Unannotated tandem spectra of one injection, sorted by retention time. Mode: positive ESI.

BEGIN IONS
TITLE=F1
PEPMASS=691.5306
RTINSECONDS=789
689.497 30
688.490 8
673.501 5
411.254 8
410.256 29
409.254 100
395.257 15
384.330 7
359.248 7
356.264 15
355.263 36
354.230 17
353.228 54
349.251 5
339.280 9
320.245 5
269.133 5
221.227 6
END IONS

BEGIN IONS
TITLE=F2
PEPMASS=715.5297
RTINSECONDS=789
713.529 43
712.523 11
655.500 9
436.276 20
435.273 100
435.208 8
433.256 11
417.258 10
413.262 17
375.250 13
368.322 24
367.316 26
341.165 7
340.164 59
323.251 10
271.092 20
250.045 12
218.055 9
END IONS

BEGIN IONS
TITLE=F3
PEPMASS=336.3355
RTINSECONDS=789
280.263 11
266.249 9
238.218 8
237.877 7
234.887 9
224.199 26
210.185 22
196.169 8
182.153 24
168.136 11
154.123 26
140.106 49
128.107 7
126.085 8
112.110 6
109.062 8
98.060 100
97.100 11
END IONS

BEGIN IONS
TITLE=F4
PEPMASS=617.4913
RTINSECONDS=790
615.458 100
615.370 7
614.447 8
597.447 5
558.017 12
540.006 28
477.988 8
475.990 7
455.996 6
415.972 7
393.974 8
339.246 7
337.235 28
336.220 9
335.219 36
331.956 8
317.212 5
199.021 7
END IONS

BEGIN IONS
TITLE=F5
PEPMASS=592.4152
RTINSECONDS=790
589.453 6
468.343 6
418.374 6
417.369 38
416.366 100
416.281 6
339.248 11
316.201 10
293.250 6
293.209 7
217.083 7
191.107 14
184.077 7
175.077 10
165.087 7
151.075 67
150.068 19
104.105 13
END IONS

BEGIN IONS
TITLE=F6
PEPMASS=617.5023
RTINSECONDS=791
615.459 67
599.462 15
558.006 19
540.003 100
477.993 46
475.992 16
457.984 14
455.993 21
415.971 15
393.967 21
351.959 18
336.219 13
335.218 45
329.958 15
317.207 30
289.939 11
269.942 20
199.020 29
END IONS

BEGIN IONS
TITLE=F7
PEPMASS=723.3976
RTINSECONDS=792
721.465 5
707.375 13
706.362 10
705.489 5
705.368 24
597.469 5
427.352 5
371.216 4
360.285 6
346.085 8
343.280 17
342.281 100
319.046 5
318.048 11
288.026 5
286.026 20
148.995 6
117.088 5
END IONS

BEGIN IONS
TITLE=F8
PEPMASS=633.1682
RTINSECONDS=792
631.486 50
631.441 47
630.476 84
373.098 57
361.026 88
358.071 64
357.063 94
356.062 60
355.062 87
301.053 57
300.067 74
299.065 100
287.008 64
285.007 66
225.039 57
224.059 61
223.063 53
167.053 52
END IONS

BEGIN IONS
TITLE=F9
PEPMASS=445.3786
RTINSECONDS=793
428.364 12
359.029 6
231.140 8
225.045 3
205.122 13
203.105 6
191.104 6
189.128 4
187.113 4
177.090 6
175.108 3
167.055 6
166.094 7
165.090 100
164.082 11
163.108 4
149.097 6
137.096 5
END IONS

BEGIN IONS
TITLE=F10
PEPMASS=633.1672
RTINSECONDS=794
374.086 25
362.024 26
361.022 43
359.071 23
358.067 33
357.069 100
356.072 53
355.071 46
302.059 28
301.057 50
300.065 23
299.061 66
287.009 54
286.010 45
285.004 48
227.039 48
225.046 63
223.064 76
END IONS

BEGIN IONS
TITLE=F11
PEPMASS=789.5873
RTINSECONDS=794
787.546 5
433.293 10
416.282 12
415.281 49
415.242 6
398.270 10
397.272 50
358.281 12
357.281 19
313.269 6
185.075 13
184.074 100
END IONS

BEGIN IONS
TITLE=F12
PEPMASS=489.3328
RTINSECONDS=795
431.306 7
430.299 27
429.297 100
353.174 5
307.163 4
287.281 5
203.182 8
191.177 8
177.164 6
175.146 13
163.152 6
135.115 8
121.101 12
119.087 6
117.069 6
109.100 7
107.086 8
95.078 6
END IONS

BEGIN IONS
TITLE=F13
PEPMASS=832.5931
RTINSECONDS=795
674.500 3
673.498 10
672.497 29
655.494 4
654.484 9
434.267 5
423.331 7
422.325 22
416.251 3
404.317 9
361.234 4
360.228 19
314.277 16
313.274 100
313.212 3
280.262 18
263.258 5
262.255 16
END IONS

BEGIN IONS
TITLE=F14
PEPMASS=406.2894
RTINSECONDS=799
365.189 4
213.039 4
203.024 4
199.027 8
195.064 5
189.006 12
185.003 6
181.054 4
179.064 4
174.980 4
157.018 6
143.000 4
128.095 4
128.033 8
126.036 100
95.085 4
END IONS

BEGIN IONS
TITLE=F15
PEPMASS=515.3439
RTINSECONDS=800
513.514 7
513.343 17
460.267 14
459.263 19
443.303 6
404.209 15
403.202 100
385.198 6
348.149 23
347.140 59
291.078 64
291.046 8
283.257 11
263.158 19
256.259 21
253.108 7
197.034 13
142.941 14
END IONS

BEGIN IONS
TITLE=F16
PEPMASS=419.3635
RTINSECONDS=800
295.301 5
191.104 8
178.093 12
177.090 100
175.074 6
163.073 12
161.060 5
159.078 7
151.077 6
150.066 19
149.090 7
149.059 12
145.102 4
138.063 9
137.133 4
137.059 49
123.038 4
121.065 5
END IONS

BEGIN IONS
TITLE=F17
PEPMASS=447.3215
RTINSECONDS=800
429.360 14
428.359 7
427.359 10
245.147 8
232.139 8
231.138 6
205.120 15
203.106 14
191.107 10
187.110 7
177.089 14
166.096 15
165.091 100
164.077 11
163.111 8
149.097 6
133.100 9
93.068 7
END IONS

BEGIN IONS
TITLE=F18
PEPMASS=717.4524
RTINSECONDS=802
715.521 46
714.578 24
657.408 30
615.409 29
596.564 26
437.208 24
435.271 100
434.266 23
417.257 42
414.302 70
401.263 65
385.233 22
334.255 24
265.272 26
184.072 53
180.104 46
123.116 32
93.054 24
END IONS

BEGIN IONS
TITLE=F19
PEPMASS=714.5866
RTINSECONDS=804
415.302 41
414.299 100
414.256 11
358.275 9
357.280 18
340.273 15
339.270 34
321.252 17
318.200 10
243.208 14
243.173 13
229.189 11
215.178 27
201.160 15
191.142 12
158.084 14
149.130 12
121.102 10
END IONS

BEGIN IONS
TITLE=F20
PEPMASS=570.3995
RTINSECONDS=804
568.565 9
515.318 7
514.324 27
504.338 4
503.337 8
502.318 31
312.303 4
311.296 11
284.299 13
283.271 6
252.112 5
251.113 7
250.112 35
196.064 24
194.047 32
183.050 9
182.048 100
134.045 6
END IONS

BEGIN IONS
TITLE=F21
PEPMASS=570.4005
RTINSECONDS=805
516.323 4
515.326 10
514.317 18
503.321 8
502.320 21
312.327 3
311.294 6
284.297 6
283.263 3
251.115 6
250.112 42
197.068 5
196.065 33
195.050 3
194.047 29
184.048 3
183.050 7
182.050 100
END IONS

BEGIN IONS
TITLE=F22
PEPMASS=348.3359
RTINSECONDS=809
320.329 68
264.233 48
263.222 47
208.177 43
194.154 47
184.888 42
140.079 41
138.091 100
112.077 94
95.086 47
86.098 63
END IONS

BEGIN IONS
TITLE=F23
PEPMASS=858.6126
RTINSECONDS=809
700.517 3
699.515 14
698.515 34
698.439 5
681.499 5
680.497 14
434.270 7
423.332 7
422.326 27
404.310 9
360.229 14
340.293 18
339.288 100
337.272 5
280.263 16
264.276 4
262.253 19
121.101 4
END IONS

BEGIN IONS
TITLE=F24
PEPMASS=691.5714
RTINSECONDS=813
689.491 6
602.021 4
577.520 5
576.498 5
409.259 9
356.265 16
355.263 100
337.249 15
319.238 6
269.138 10
247.168 6
245.150 12
227.147 7
213.164 4
201.167 4
199.150 5
161.130 5
145.095 5
END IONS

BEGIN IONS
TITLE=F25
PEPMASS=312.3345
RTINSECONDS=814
310.161 32
186.197 40
172.162 48
144.138 56
102.089 100
93.070 36
88.073 55
END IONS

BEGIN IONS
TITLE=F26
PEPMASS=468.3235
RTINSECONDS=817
451.300 45
450.298 100
450.235 4
366.203 4
246.074 22
230.249 5
230.078 4
228.068 7
END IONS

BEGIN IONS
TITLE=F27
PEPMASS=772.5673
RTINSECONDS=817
714.608 2
460.280 4
380.322 2
364.317 3
363.310 22
362.306 100
357.272 3
355.257 2
339.279 3
336.290 4
314.276 4
313.274 23
301.255 2
255.213 2
184.072 12
145.099 2
142.087 8
128.071 2
END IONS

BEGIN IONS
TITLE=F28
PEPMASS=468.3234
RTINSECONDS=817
452.309 7
451.303 29
450.300 100
338.175 3
298.185 3
252.107 2
247.075 3
246.076 18
232.062 3
229.068 3
228.066 13
217.072 3
216.064 4
202.057 2
200.069 2
190.084 3
186.053 2
122.057 2
END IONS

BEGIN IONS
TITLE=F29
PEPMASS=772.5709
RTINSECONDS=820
769.521 1
754.535 2
712.592 1
460.280 4
381.321 3
380.318 5
364.311 2
363.311 25
363.193 1
362.305 100
362.183 1
320.293 2
314.279 5
313.275 28
304.269 1
184.074 7
165.092 1
142.084 9
END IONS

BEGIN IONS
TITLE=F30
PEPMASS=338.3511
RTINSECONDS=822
303.305 44
296.332 28
177.164 34
163.146 34
149.132 44
139.111 37
135.115 100
121.100 83
114.090 52
111.115 35
111.080 54
109.100 57
107.086 80
100.075 64
97.100 78
97.064 58
95.085 60
93.069 42
END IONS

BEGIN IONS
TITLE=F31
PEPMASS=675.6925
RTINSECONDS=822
339.346 36
338.340 100
322.315 6
321.316 28
304.311 7
303.305 20
254.249 8
240.232 10
219.205 6
212.199 7
184.172 6
184.073 26
170.153 7
156.137 7
149.131 8
135.117 8
125.095 7
111.116 8
END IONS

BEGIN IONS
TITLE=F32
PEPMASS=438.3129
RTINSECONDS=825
422.310 9
421.294 23
420.285 100
336.190 5
298.181 5
296.160 6
280.145 5
266.004 4
254.070 5
251.121 6
240.109 5
231.091 4
226.084 6
216.065 60
200.067 30
198.055 15
186.053 32
149.139 5
END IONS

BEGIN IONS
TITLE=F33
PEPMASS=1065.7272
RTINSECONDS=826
683.562 10
682.569 9
522.510 7
521.512 21
520.508 68
503.505 11
502.500 20
366.145 10
282.284 9
265.274 18
264.268 92
256.261 6
252.269 13
205.088 12
204.088 100
186.077 12
168.062 8
138.052 8
END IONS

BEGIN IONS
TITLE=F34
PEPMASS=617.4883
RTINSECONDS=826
615.470 11
558.016 17
557.449 9
540.003 97
477.991 36
475.975 12
455.985 15
393.970 15
340.256 16
339.250 15
337.233 32
336.223 26
335.218 100
309.950 12
292.925 10
269.934 12
206.982 10
195.100 17
END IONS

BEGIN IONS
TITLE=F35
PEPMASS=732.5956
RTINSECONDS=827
619.470 5
416.314 6
415.303 32
414.301 100
340.269 13
339.272 26
321.259 11
318.206 5
304.192 7
252.159 7
229.160 12
215.180 19
211.148 6
201.163 8
189.127 5
163.150 5
135.119 5
134.981 8
END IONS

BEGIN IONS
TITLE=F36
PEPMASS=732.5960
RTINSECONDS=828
416.310 5
415.304 36
414.301 100
340.272 14
339.269 30
321.259 16
304.194 4
278.174 7
252.162 6
229.161 7
215.180 13
211.147 8
201.162 5
161.131 6
158.081 7
149.131 4
147.115 5
135.117 8
END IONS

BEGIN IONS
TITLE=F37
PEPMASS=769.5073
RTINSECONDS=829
767.551 5
672.502 7
520.296 5
519.285 10
379.110 5
375.171 5
363.302 24
362.305 100
359.207 5
342.289 5
313.273 26
184.078 15
149.093 6
147.120 6
142.087 8
133.098 9
86.061 5
END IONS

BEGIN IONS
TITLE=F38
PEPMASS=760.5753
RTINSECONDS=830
760.580 4
597.445 2
585.466 1
440.278 1
365.324 3
364.319 11
364.285 2
337.247 1
325.224 2
303.260 1
300.263 2
299.257 16
197.075 1
185.076 5
184.073 100
165.092 1
163.150 1
119.083 2
END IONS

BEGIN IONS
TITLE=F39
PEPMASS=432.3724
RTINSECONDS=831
399.327 3
295.297 3
206.127 3
205.122 3
203.106 3
192.111 5
191.141 3
191.106 100
189.090 14
177.095 6
165.094 3
164.083 23
152.082 7
151.148 3
151.074 20
145.102 3
137.133 3
135.079 6
END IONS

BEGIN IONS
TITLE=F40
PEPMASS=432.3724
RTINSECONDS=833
295.301 4
205.122 6
203.107 4
192.110 13
191.106 100
189.091 17
177.089 8
176.080 2
173.096 3
165.089 5
164.082 18
163.075 3
152.080 10
151.075 45
150.065 2
149.095 2
149.059 2
135.080 5
END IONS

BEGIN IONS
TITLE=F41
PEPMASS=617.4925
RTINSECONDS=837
558.015 15
540.011 82
477.985 37
475.989 17
415.971 19
413.980 14
393.973 18
351.958 15
340.256 14
339.249 100
336.225 12
335.217 99
331.956 22
317.204 17
311.943 14
289.941 17
269.939 12
125.992 11
END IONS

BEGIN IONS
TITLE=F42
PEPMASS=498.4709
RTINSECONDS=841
495.226 2
462.428 2
227.222 2
226.215 15
209.208 13
209.169 1
208.205 100
208.165 3
197.211 4
196.207 28
123.101 1
END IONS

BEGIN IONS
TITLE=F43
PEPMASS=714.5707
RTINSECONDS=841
696.534 7
599.474 7
534.488 9
517.485 11
516.469 17
435.270 54
354.298 12
336.293 7
296.262 6
294.281 8
277.264 25
276.268 100
272.257 8
263.255 12
262.253 18
259.241 30
258.240 19
149.128 7
END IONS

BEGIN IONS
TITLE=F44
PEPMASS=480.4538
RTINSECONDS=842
226.218 17
226.173 2
209.207 12
208.205 100
206.185 2
197.212 3
196.206 29
153.058 2
149.133 2
109.096 2
95.081 2
82.063 2
77.034 2
END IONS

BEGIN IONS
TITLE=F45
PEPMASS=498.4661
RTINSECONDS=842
462.425 1
272.261 1
227.224 1
226.216 14
209.209 14
208.205 100
197.213 3
196.206 30
109.100 1
END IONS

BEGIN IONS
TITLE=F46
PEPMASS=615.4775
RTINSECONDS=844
394.009 5
339.252 12
336.220 12
335.219 100
308.328 13
259.204 9
257.152 20
247.102 6
229.125 6
203.179 6
196.101 9
195.100 69
173.126 5
163.036 6
162.090 5
161.063 5
111.033 6
END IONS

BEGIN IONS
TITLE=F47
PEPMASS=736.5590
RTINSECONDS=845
734.545 25
733.475 32
572.515 24
556.526 30
555.490 35
554.517 100
536.495 80
464.281 28
454.286 30
416.299 26
300.282 36
282.280 53
272.259 28
266.257 22
265.259 34
264.265 28
184.074 30
134.982 57
END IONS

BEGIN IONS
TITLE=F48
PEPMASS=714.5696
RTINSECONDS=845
696.538 4
535.490 4
534.486 9
518.489 3
517.484 5
516.478 14
504.477 4
281.266 3
280.263 13
272.257 5
264.266 4
263.256 20
262.253 100
251.256 2
250.253 11
245.225 3
233.227 5
135.117 2
END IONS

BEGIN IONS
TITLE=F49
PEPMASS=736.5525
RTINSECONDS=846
733.505 14
621.483 16
572.519 26
556.463 14
555.527 26
554.516 62
536.509 27
482.304 17
399.328 15
300.286 36
282.279 100
272.259 18
270.278 16
265.255 29
264.266 38
201.154 14
135.113 15
134.978 20
END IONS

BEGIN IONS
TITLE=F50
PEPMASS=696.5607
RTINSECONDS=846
696.558 4
622.030 12
553.548 8
552.547 9
524.494 5
517.483 4
516.479 7
339.173 5
326.312 6
281.271 4
280.261 15
272.255 4
263.256 26
262.252 100
254.247 10
250.253 15
245.229 7
145.102 5
END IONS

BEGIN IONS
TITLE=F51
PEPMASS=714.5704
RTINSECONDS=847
696.541 2
535.489 3
534.486 8
518.492 3
517.479 5
516.477 12
504.478 3
281.267 3
280.263 13
272.258 5
264.263 2
263.255 19
262.253 100
251.257 2
250.252 11
245.226 4
233.226 4
121.100 1
END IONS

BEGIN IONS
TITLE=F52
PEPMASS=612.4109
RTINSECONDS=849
558.334 2
557.333 10
556.330 27
546.324 3
545.334 12
544.331 30
502.321 2
303.267 3
252.105 2
251.118 4
250.112 29
198.063 2
197.069 3
196.065 22
194.051 12
184.044 5
183.051 9
182.050 100
END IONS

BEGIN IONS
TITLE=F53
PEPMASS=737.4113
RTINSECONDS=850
735.500 2
708.369 4
707.369 12
706.365 17
705.363 35
348.081 3
346.087 12
344.289 3
343.284 26
342.279 100
320.053 6
319.054 4
318.055 20
289.023 2
288.022 9
287.029 5
286.026 21
122.058 2
END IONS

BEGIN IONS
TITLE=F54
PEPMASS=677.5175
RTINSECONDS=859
675.524 41
675.419 32
641.478 23
512.507 35
377.169 38
367.274 28
336.081 23
310.307 25
309.303 73
308.298 100
284.291 46
257.217 29
241.146 26
211.099 24
184.070 27
170.157 37
156.137 39
END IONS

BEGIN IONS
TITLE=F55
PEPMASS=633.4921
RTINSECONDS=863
631.482 93
225.037 82
209.150 59
164.148 69
149.132 76
137.091 52
135.116 61
127.034 100
119.088 59
105.066 53
94.064 54
END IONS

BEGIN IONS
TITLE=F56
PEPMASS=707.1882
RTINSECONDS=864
705.535 26
705.495 21
705.433 25
598.489 29
597.481 100
595.469 60
575.488 19
361.030 29
357.069 42
356.079 23
355.072 40
340.267 20
301.059 21
299.061 31
298.069 18
191.180 23
134.980 66
109.101 20
END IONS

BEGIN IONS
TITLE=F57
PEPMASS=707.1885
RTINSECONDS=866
597.487 58
361.027 68
360.026 36
359.032 56
358.070 73
357.070 83
356.073 52
355.072 76
301.057 53
300.062 59
299.061 100
287.013 40
286.013 36
285.008 81
225.048 46
224.062 40
223.063 88
134.982 36
END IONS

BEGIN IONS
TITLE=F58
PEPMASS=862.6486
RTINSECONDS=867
845.614 2
844.616 4
522.514 2
521.509 13
520.509 38
504.507 2
503.499 3
502.499 9
491.502 1
490.493 2
341.307 1
283.281 3
282.279 15
266.273 1
265.272 19
264.269 100
256.263 3
252.269 10
END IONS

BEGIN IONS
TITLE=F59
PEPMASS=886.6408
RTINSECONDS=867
884.603 52
851.603 2
850.595 4
496.329 5
495.330 28
495.258 2
494.326 100
492.315 3
358.280 4
357.276 15
342.282 3
341.284 13
339.272 2
323.273 6
321.256 2
236.091 3
217.197 2
173.131 2
END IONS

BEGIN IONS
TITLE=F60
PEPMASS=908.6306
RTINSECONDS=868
906.602 51
557.412 38
520.529 42
516.310 100
505.330 42
305.972 70
264.266 43
184.070 37
175.018 38
END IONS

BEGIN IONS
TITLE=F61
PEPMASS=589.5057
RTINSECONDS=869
558.014 69
320.227 45
277.211 79
179.143 100
147.116 59
109.103 95
END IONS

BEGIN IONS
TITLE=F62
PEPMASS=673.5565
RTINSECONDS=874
357.271 9
356.267 25
355.263 100
338.257 11
337.253 36
310.263 11
309.258 49
265.253 4
245.154 16
227.141 9
215.180 8
213.163 4
201.163 4
199.148 6
149.133 6
147.116 6
145.100 7
125.095 6
END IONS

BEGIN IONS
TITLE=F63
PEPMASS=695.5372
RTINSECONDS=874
693.513 63
693.459 37
588.352 40
553.538 38
552.547 39
401.269 76
395.250 100
377.269 44
323.259 99
319.215 40
163.156 41
135.117 65
133.094 36
121.104 37
109.098 42
END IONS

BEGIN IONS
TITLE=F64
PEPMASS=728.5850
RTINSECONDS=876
685.442 6
600.505 8
599.498 5
548.502 6
532.503 13
530.491 15
520.501 8
368.317 10
350.299 5
338.300 6
294.282 12
277.274 10
276.270 100
272.258 15
264.270 14
259.239 10
247.240 6
96.077 6
END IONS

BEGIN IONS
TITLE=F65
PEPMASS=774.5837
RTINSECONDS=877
497.303 8
496.310 11
478.295 8
454.297 13
436.276 7
393.244 10
382.325 6
365.329 23
364.322 100
314.275 17
313.275 86
301.259 13
219.205 6
201.165 9
184.072 29
184.033 9
123.115 8
104.072 8
END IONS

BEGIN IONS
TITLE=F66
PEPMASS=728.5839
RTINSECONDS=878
549.505 4
548.500 4
532.509 4
531.495 7
530.490 12
368.316 13
351.306 3
350.306 4
338.300 5
294.277 14
277.269 17
276.268 100
273.264 7
272.258 21
259.243 15
147.116 3
135.117 4
96.080 4
END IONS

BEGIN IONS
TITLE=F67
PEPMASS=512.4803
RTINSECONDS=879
311.293 5
284.268 4
283.266 9
256.264 13
241.233 6
240.232 12
236.233 5
223.225 17
222.220 100
211.221 4
210.222 26
208.212 6
203.097 3
93.071 4
82.077 4
END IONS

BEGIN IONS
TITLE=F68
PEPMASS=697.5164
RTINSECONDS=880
695.529 7
680.544 6
575.503 4
573.482 4
518.495 9
502.489 5
402.274 15
401.266 79
401.172 4
319.224 14
301.220 5
280.267 19
263.255 23
262.253 100
256.257 5
251.256 6
250.256 7
121.097 4
END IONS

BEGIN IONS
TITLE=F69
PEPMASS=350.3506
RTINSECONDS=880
184.889 24
166.086 24
109.059 26
107.083 24
97.059 27
86.095 100
END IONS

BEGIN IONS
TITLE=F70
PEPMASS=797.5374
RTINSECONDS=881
795.562 29
794.568 18
630.467 25
629.475 38
538.521 27
521.300 19
520.286 36
519.288 100
476.282 20
460.256 15
433.228 45
423.366 17
339.294 24
336.264 16
184.073 53
151.156 17
90.974 15
86.096 17
END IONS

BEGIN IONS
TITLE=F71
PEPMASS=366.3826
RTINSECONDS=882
285.297 16
284.295 100
102.090 5
END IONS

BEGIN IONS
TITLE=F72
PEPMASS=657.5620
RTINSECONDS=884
358.282 26
357.278 100
265.254 10
261.187 12
249.182 5
247.240 8
247.167 5
243.210 6
229.201 5
215.180 11
201.164 12
195.138 7
189.162 5
181.124 5
161.131 5
149.129 7
147.119 7
135.116 10
END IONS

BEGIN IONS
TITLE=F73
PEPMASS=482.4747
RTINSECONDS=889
264.287 6
264.263 12
236.238 21
226.214 17
209.209 15
208.206 100
196.209 3
184.885 4
139.107 4
END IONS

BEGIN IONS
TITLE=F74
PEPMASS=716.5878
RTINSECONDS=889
536.493 8
519.491 9
518.493 14
434.262 6
433.256 18
339.263 5
321.210 6
307.189 13
282.280 13
272.256 6
265.276 15
264.269 100
252.267 28
247.248 6
201.167 5
149.130 7
145.097 6
140.040 7
END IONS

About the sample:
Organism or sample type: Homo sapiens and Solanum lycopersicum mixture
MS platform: maXis
Preparation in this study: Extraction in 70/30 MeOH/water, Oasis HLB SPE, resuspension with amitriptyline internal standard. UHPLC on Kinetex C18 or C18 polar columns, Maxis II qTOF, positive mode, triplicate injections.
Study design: Benchmark dataset of defined mixtures of four extracts (NIST human serum, two human fecal samples, tomato seedling) at different ratios, run in triplicate. Three chromatographic conditions were run on a qTOF to test ordination methods.
This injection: extract: 70/30 methanol/water, SPE Oasis HLB; serum percent: 0; material: mixture of human serum (NIST SRM 1950), human fecal extracts and tomato seedling extract
Title: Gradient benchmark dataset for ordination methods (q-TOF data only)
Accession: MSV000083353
